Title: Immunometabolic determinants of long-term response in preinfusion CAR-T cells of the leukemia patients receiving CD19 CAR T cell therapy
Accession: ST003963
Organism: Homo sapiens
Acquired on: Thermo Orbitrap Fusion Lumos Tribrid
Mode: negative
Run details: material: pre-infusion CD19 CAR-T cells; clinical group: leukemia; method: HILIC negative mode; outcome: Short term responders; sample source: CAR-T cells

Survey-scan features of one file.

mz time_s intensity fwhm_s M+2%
282.9845 344 3.4e4 10 -
97.9651 344 3.0e4 12 -
413.0858 344 5.9e4 6 -
250.0478 344 3.4e4 10 -
115.0401 345 2.8e5 58 -
100.0041 345 2.0e5 63 -
227.0231 345 1.1e5 7 -
319.0558 345 7.9e4 6 -
317.0589 345 5.4e4 5 -
415.0829 345 4.2e4 5 -
321.0530 345 4.1e4 6 -
509.1125 345 3.9e4 5 -
411.0888 345 3.7e4 5 -
505.1187 345 3.5e4 4 -
335.7966 346 7.7e4 6 -
507.1151 346 4.8e4 5 -
337.7935 346 3.4e4 5 -
301.8169 346 3.1e4 5 -
123.0088 346 3.1e4 100 -
94.0298 346 5.2e4 143 -
113.9890 346 4.5e4 48 -
215.0145 346 3.7e4 5 -
151.0613 346 3.6e4 3 -
297.8228 347 2.3e5 6 64
227.0593 347 8.0e4 4 -
333.7997 347 7.1e4 5 -
221.0307 347 5.2e4 5 -
116.0100 347 1.4e5 4 -
211.9309 347 6.4e4 5 -
148.9912 347 5.1e4 5 -
263.9401 347 4.9e4 5 -
185.0123 347 3.0e4 4 -
250.9816 348 2.8e5 5 -
209.9340 348 1.7e5 5 -
252.9786 348 1.1e5 5 -
262.9896 348 1.1e5 4 -
336.8986 348 5.1e4 4 -
255.8805 348 3.7e4 3 -
288.9090 348 2.5e5 4 -
235.9536 348 1.0e5 5 -
256.9611 348 9.9e4 4 -
287.9116 348 8.8e4 4 -
364.8895 348 8.6e4 4 -
272.8833 348 5.5e4 4 -
328.9591 348 5.4e4 4 -
268.9014 348 4.7e4 5 -
212.9280 348 4.6e4 7 -
291.8573 348 3.6e4 5 -
366.8863 348 3.6e4 6 -
289.9084 348 3.6e4 4 -
313.9310 348 3.6e4 6 -
112.9893 348 3.3e4 4 -
89.0274 349 1.7e5 5 -
116.0100 350 1.8e5 2 -
114.9341 350 4.2e4 34 -
155.0463 350 2.7e5 7 -
155.8658 350 2.5e5 6 -
199.8055 350 2.0e5 5 -
99.9258 350 1.1e5 17 -
201.8027 350 5.1e4 6 -
246.9926 350 3.8e4 7 -
195.8112 351 3.2e5 5 -
73.0295 351 2.3e5 20 -
261.8923 351 1.7e5 5 -
219.8453 351 1.6e5 5 -
263.8893 351 1.0e5 5 -
221.8423 351 9.6e4 4 -
370.8688 351 9.1e4 9 -
253.8267 351 7.9e4 3 -
225.0107 351 7.2e4 5 -
143.0462 351 6.9e4 8 -
258.8189 351 6.8e4 4 -
201.0773 351 5.9e4 10 -
239.9055 351 5.3e4 6 -
299.8660 351 5.1e4 5 -
71.0138 351 4.7e4 32 -
297.8691 351 4.5e4 4 -
111.0564 351 4.1e4 7 -
120.0166 351 3.5e4 38 -
334.9385 351 3.2e4 13 -
317.8305 352 5.5e4 6 -
160.9356 352 5.3e4 6 -
261.8131 352 4.0e4 4 -
321.9037 352 4.0e4 6 -
213.8797 352 2.0e5 8 -
186.0772 352 1.4e5 5 -
177.9032 352 9.0e4 9 -
256.8219 352 8.2e4 4 -
215.8767 352 7.8e4 10 -
315.8335 352 7.2e4 6 -
232.8535 352 4.2e4 4 -
202.0486 352 4.1e4 5 -
156.9909 353 5.8e4 19 -
115.0037 354 3.2e5 35 -
243.9680 354 1.8e5 12 -
116.0100 354 1.6e5 6 -
242.8965 354 5.0e4 14 -
214.8795 354 3.6e4 9 -
152.8838 354 7.6e4 14 -
184.9381 354 5.6e4 23 -
255.9266 354 3.9e4 14 -
202.8095 354 3.8e4 8 -
243.0062 354 3.7e4 20 -
135.9025 354 3.4e4 9 -
293.0028 354 3.4e4 27 -
284.7749 354 3.1e4 7 -
172.9471 354 3.1e4 16 -
150.8867 355 7.7e4 14 -
201.3521 355 4.1e4 27 -
201.0386 355 4.1e4 10 -
328.9588 355 3.3e4 5 -
146.9831 355 1.1e5 11 -
171.9469 356 2.2e5 14 -
165.0807 357 7.5e4 4 -
212.8391 357 3.4e4 11 -
266.8038 357 8.4e4 9 -
270.7980 357 8.2e4 10 -
148.9801 357 4.7e4 10 -
268.8009 358 1.4e5 11 -
194.9061 358 1.3e5 31 -
121.9441 358 8.7e4 28 -
187.8612 358 7.1e4 13 -
326.7595 358 3.2e4 12 -
119.9470 358 2.5e5 28 -
165.0664 358 8.4e4 5 -
168.8362 358 8.2e4 10 -
172.8305 358 7.6e4 12 -
208.8449 358 4.6e4 13 -
174.8286 358 3.4e4 13 -
317.0644 358 3.3e4 16 -
186.9335 358 3.0e4 23 -
218.1032 359 3.3e5 8 -
116.0254 359 2.1e5 176 -
170.8332 359 1.3e5 10 -
116.0099 359 1.3e5 4 -
256.0592 359 1.2e5 11 -
210.8420 359 6.9e4 13 -
202.0508 359 6.5e4 4 -
189.8580 359 4.6e4 11 -
258.0563 359 3.9e4 10 -
295.8197 359 3.7e4 10 -
328.7568 359 3.3e4 7 -
202.0898 359 3.1e5 10 -
171.0274 360 1.4e5 11 -
277.0885 360 1.9e5 8 -
165.0664 360 1.5e5 6 -
156.0014 360 4.3e4 27 -
257.9835 361 1.9e5 9 -
285.9997 361 1.4e5 13 -
320.0189 361 6.9e4 7 -
165.0878 361 5.4e4 9 -
302.0548 361 4.4e4 12 -
372.0783 361 3.5e4 20 -
290.9477 361 5.8e4 8 -
120.0204 361 3.3e4 39 -
283.0780 361 3.1e4 13 -
87.0200 362 5.7e4 12 -
114.9363 362 5.2e4 23 -
224.0368 362 4.5e4 11 -
203.0819 362 3.8e4 7 -
88.0404 362 3.4e4 22 -
261.0627 362 9.8e4 10 -
72.0091 362 8.1e4 10 -
267.0655 362 7.0e4 10 -
303.1098 362 5.1e4 10 -
219.1067 362 3.8e4 7 -
268.9631 362 3.8e4 12 -
445.0977 362 3.4e4 7 -
247.9972 362 3.3e4 7 -
298.9420 362 3.1e4 9 -
359.0919 362 3.1e4 6 -
394.0553 363 1.5e5 7 -
166.0720 363 9.1e4 9 -
334.0342 363 6.0e4 8 -
119.0696 363 3.2e4 6 -
398.1235 364 4.5e4 12 -
178.2924 364 4.2e4 10 -
225.0306 364 1.7e5 10 -
290.9687 364 1.5e5 11 -
435.1425 364 1.1e5 6 -
305.0368 364 5.9e4 10 -
202.0430 364 5.3e4 5 -
432.9537 364 4.5e4 10 -
202.8094 364 3.6e4 19 -
202.0613 365 2.0e5 4 -
339.0394 365 1.3e5 9 17
250.0525 365 1.1e5 10 -
323.0642 365 6.7e4 7 -
202.0352 365 4.7e4 5 -
285.0990 365 3.8e4 8 -
300.9387 365 3.3e4 8 -
314.9923 365 3.1e4 12 -
89.8136 365 3.0e4 13 -
329.0812 365 1.8e5 8 -
341.9660 365 5.2e4 13 -
387.0401 365 5.2e4 6 -
268.9012 366 5.2e4 19 -
291.9888 366 3.2e4 22 -
217.0295 366 9.0e4 13 -
282.0842 366 6.7e4 13 -
411.0845 366 5.3e4 7 -
517.1456 366 3.8e4 9 -
215.0325 367 2.6e5 13 -
116.0255 367 2.3e5 30 -
202.1088 367 4.8e4 7 -
75.0106 367 3.9e4 12 -
115.0400 367 2.7e5 6 -
217.0028 367 2.2e5 19 -
129.0558 367 2.2e5 20 -
234.9758 367 8.8e4 20 -
202.4725 367 5.7e4 6 -
232.9753 368 2.2e5 18 -
100.0041 368 2.0e5 17 -
201.6824 368 5.4e4 4 -
272.8832 368 3.7e4 26 -
231.9781 368 3.0e4 21 -
235.9535 368 2.2e5 17 -
242.0516 368 4.5e4 13 -
346.8789 368 3.3e4 14 -
130.0874 369 3.1e5 23 -
103.0037 369 1.8e5 11 -
96.9762 369 9.2e4 22 -
104.0098 369 3.8e4 2 -
201.0259 369 3.6e4 13 -
222.9922 369 3.4e4 6 -
236.9711 369 3.2e4 18 -
237.9505 369 3.2e4 14 -
156.9978 369 5.4e4 23 -
233.9785 371 3.3e4 11 -
179.0560 371 3.2e4 14 -
230.9162 371 3.2e4 14 -
202.0894 371 3.4e5 9 -
313.9310 371 1.3e5 13 -
212.0901 371 3.9e4 9 -
112.9878 371 3.1e4 30 -
165.1483 372 1.7e5 11 -
187.0977 372 9.4e4 16 -
292.9457 372 9.7e4 21 -
247.1515 372 5.4e4 9 -
314.9793 372 3.1e4 9 -
286.9508 373 3.3e4 9 -
141.0220 373 8.0e4 11 -
396.9308 373 6.0e4 8 -
254.9610 374 2.2e5 10 -
314.9281 374 1.8e5 9 -
310.9021 374 1.1e5 12 -
173.9575 374 9.8e4 14 -
143.9914 374 9.2e4 10 -
234.9215 374 8.0e4 12 -
334.9384 374 6.4e4 8 -
338.9640 374 6.3e4 7 -
278.0004 374 6.0e4 13 -
328.9589 374 5.9e4 9 -
374.8946 374 5.5e4 9 -
315.9276 374 5.1e4 9 -
290.8833 374 3.7e4 10 -
280.9786 374 3.6e4 6 -
440.9495 374 3.2e4 5 -
256.9610 374 2.2e5 9 -
278.9975 374 4.9e4 9 -
197.9635 374 3.3e4 8 -
115.0401 375 2.8e5 10 -
154.9474 375 2.5e5 14 -
387.0262 375 9.1e4 5 -
118.9695 375 8.8e4 16 -
276.9428 375 8.3e4 8 -
358.9462 375 8.0e4 6 -
336.9099 375 7.9e4 8 -
174.9546 375 6.7e4 14 -
236.9529 375 6.6e4 11 -
141.0233 375 6.3e4 10 -
418.9130 375 5.3e4 6 -
358.8918 375 4.2e4 5 -
159.9864 375 3.2e4 4 -
196.9946 375 3.1e5 13 -
292.8914 375 2.4e5 11 -
223.0199 375 2.3e5 7 -
116.9725 375 2.3e5 16 -
98.0247 375 2.0e5 20 -
305.0231 375 2.0e5 6 -
233.9242 375 1.3e5 14 -
370.8687 375 8.9e4 10 -
336.9642 375 7.1e4 9 -
254.9065 375 5.7e4 9 -
214.0155 375 5.4e4 7 -
293.8910 375 5.4e4 10 -
257.0279 375 5.0e4 2 -
157.0118 375 4.4e4 6 -
170.0070 375 4.1e4 4 -
194.9399 375 3.9e4 9 -
414.8871 375 3.4e4 7 -
257.9605 375 3.2e4 10 -
258.9578 375 3.1e4 9 -
221.0039 375 3.1e4 5 -
116.0354 376 2.1e5 26 -
307.0325 376 2.2e5 2 -
132.0125 376 6.9e4 12 -
200.9855 377 2.0e5 4 -
391.0452 377 9.0e4 2 -
116.0100 377 8.2e4 5 -
295.0096 377 5.6e4 3 -
202.9820 377 5.5e4 4 -
241.0033 377 4.4e4 4 -
258.9437 377 4.1e4 2 -
453.0762 378 3.4e5 4 -
475.0580 378 1.8e5 4 -
143.0264 378 1.6e5 6 -
367.0008 378 1.4e5 3 -
325.0161 378 1.2e5 3 -
394.0197 378 1.2e5 3 -
511.0343 378 7.5e4 3 -
228.0042 378 7.3e4 5 -
533.0167 378 6.8e4 3 -
619.0926 378 6.4e4 2 -
372.0380 378 5.5e4 5 -
350.0557 378 4.3e4 3 -
285.9627 378 3.8e4 2 -
318.9975 378 3.8e4 2 -
303.0342 378 3.7e4 2 -
641.0747 378 3.6e4 2 -
409.1122 378 2.3e5 4 -
323.0369 378 9.3e4 5 -
220.9699 378 9.2e4 4 -
181.0003 378 8.1e4 6 -
281.0522 378 6.7e4 3 -
597.1095 378 6.3e4 3 -
431.0943 378 5.3e4 2 -
325.0341 378 4.0e4 4 -
72.9931 379 2.2e5 2 -
264.0718 379 1.5e5 4 -
263.0655 379 3.5e4 3 -
179.0032 379 2.3e5 6 -
76.0484 379 1.8e5 5 -
202.0995 379 1.4e5 8 -
261.0529 379 1.2e5 5 -
201.9866 379 7.9e4 5 -
355.0425 379 6.7e4 4 -
286.0540 379 4.9e4 4 -
333.0609 379 4.6e4 3 -
101.0214 379 4.3e4 5 -
563.0431 379 3.9e4 4 -
541.0614 379 3.1e4 3 -
290.0038 380 3.3e5 7 -
483.1023 380 2.9e5 4 -
505.0842 380 1.8e5 4 -
202.4754 380 1.1e5 6 -
201.6860 380 1.1e5 7 -
202.1056 380 1.1e5 6 -
316.0823 380 9.4e4 4 -
178.2935 380 7.6e4 3 -
338.0644 380 7.4e4 5 -
424.0466 380 5.4e4 4 -
627.1366 380 4.7e4 3 -
649.1189 380 4.7e4 3 -
133.0021 380 4.1e4 7 -
75.0421 380 3.6e4 5 -
294.1005 381 9.4e4 4 -
201.0710 381 8.2e4 6 -
229.0478 381 6.2e4 4 -
133.0603 381 6.1e4 4 -
202.4723 381 5.5e4 5 -
149.0642 381 5.3e4 4 -
548.1354 381 4.1e4 5 -
126.9051 381 3.9e4 55 -
250.9962 381 3.7e4 3 -
512.1250 381 3.4e4 3 -
121.0520 381 3.0e5 6 -
513.1286 381 2.8e5 4 -
151.0800 381 2.5e5 5 -
330.1111 381 2.1e5 4 -
231.0113 381 1.9e5 7 -
535.1107 381 1.8e5 5 -
161.0456 381 1.7e5 6 -
172.0494 381 1.5e5 5 -
209.0291 381 1.4e5 6 -
105.0744 381 1.3e5 4 -
151.0821 381 1.2e5 5 -
202.1024 381 1.0e5 7 -
258.0303 381 9.6e4 6 -
87.0637 381 8.4e4 5 -
121.0550 381 8.0e4 7 -
151.0866 381 7.7e4 4 -
397.0272 381 7.6e4 5 -
152.0749 381 7.3e4 4 -
324.1277 381 7.0e4 3 -
679.1446 381 6.4e4 3 -
150.8165 381 6.1e4 4 -
371.1369 381 5.7e4 5 -
385.0689 381 5.6e4 4 -
352.0930 381 5.5e4 8 -
291.0796 381 4.7e4 5 -
709.1724 381 4.2e4 4 -
593.0699 381 4.1e4 3 -
211.0260 381 4.1e4 6 -
257.0195 381 4.0e4 7 -
189.0264 381 3.9e4 5 -
85.0481 381 3.6e4 3 -
543.1553 382 2.0e5 3 -
368.0914 382 1.5e5 5 -
346.1096 382 1.4e5 4 -
